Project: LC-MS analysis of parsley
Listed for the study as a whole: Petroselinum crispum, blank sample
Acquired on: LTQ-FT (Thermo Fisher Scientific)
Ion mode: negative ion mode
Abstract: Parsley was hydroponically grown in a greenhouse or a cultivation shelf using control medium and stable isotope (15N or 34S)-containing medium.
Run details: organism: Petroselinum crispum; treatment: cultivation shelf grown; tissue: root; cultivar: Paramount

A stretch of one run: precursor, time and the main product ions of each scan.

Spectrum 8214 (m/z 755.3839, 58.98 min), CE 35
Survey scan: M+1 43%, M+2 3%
abundant [above 50% of base peak] at m/z 712.477.
low abundance [below 15%] at m/z 305.992, 536.023, 670.626, 720.223, 738.469.

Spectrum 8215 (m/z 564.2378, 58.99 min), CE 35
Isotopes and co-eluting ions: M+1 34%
abundant [above 50% of base peak] at m/z 269.050, 270.208.
less abundant [15-50%] at m/z 254.212, 272.197, 291.191, 306.132, 420.264, 432.143, 486.471, 546.318.

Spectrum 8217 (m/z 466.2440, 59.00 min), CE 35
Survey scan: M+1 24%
abundant [above 50% of base peak] at m/z 316.232.
low abundance [below 15%] at m/z 218.903, 288.325, 334.084, 406.333, 419.442, 420.394, 421.992, 430.290.

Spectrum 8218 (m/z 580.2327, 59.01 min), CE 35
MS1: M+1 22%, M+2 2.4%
abundant [above 50% of base peak] at m/z 306.094.
less abundant [15-50%] at m/z 253.113, 254.178, 272.149, 307.161, 562.218, 563.359.
low abundance [below 15%] at m/z 255.029, 288.116, 533.150.

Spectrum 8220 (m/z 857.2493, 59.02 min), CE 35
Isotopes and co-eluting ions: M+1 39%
abundant [above 50% of base peak] at m/z 813.401.
less abundant [15-50%] at m/z 681.472, 812.783, 834.282.
low abundance [below 15%] at m/z 307.888, 452.184, 513.624, 682.353, 734.182, 839.737.

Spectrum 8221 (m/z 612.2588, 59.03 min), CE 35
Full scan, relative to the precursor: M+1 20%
abundant [above 50% of base peak] at m/z 272.215, 339.259, 594.230.
less abundant [15-50%] at m/z 254.049.
low abundance [below 15%] at m/z 306.212, 309.260, 350.113, 483.263, 567.096, 576.438.

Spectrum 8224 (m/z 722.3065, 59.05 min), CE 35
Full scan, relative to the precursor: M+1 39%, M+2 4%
abundant [above 50% of base peak] at m/z 306.160, 662.216.
less abundant [15-50%] at m/z 449.351, 460.228, 677.623, 678.430, 703.809.
low abundance [below 15%] at m/z 255.315, 272.117, 576.915.

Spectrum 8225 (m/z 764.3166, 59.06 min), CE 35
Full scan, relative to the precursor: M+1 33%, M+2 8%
abundant [above 50% of base peak] at m/z 506.267.
low abundance [below 15%] at m/z 238.132, 256.173, 343.236, 454.253, 470.098, 472.357, 488.278, 720.352, 746.380.

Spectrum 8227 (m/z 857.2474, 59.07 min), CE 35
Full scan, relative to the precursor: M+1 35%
abundant [above 50% of base peak] at m/z 813.293.
less abundant [15-50%] at m/z 706.348, 812.311, 838.774.
low abundance [below 15%] at m/z 443.216, 544.269, 682.393, 702.342, 794.839, 822.589.

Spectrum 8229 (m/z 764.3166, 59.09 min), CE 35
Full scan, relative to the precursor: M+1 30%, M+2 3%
abundant [above 50% of base peak] at m/z 506.236.
low abundance [below 15%] at m/z 238.152, 256.181, 325.171, 454.282, 470.274, 472.362, 488.353, 720.421, 746.298.

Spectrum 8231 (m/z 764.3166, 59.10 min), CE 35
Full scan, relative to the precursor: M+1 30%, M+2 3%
abundant [above 50% of base peak] at m/z 506.231, 507.232.
less abundant [15-50%] at m/z 489.336.
low abundance [below 15%] at m/z 256.143, 454.479, 473.343, 488.442, 721.390, 746.245, 747.223.

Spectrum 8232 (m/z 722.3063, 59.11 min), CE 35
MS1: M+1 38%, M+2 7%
abundant [above 50% of base peak] at m/z 662.420.
less abundant [15-50%] at m/z 306.194, 704.273.
low abundance [below 15%] at m/z 391.347, 593.165, 644.285, 660.569, 677.603, 678.535, 686.306.
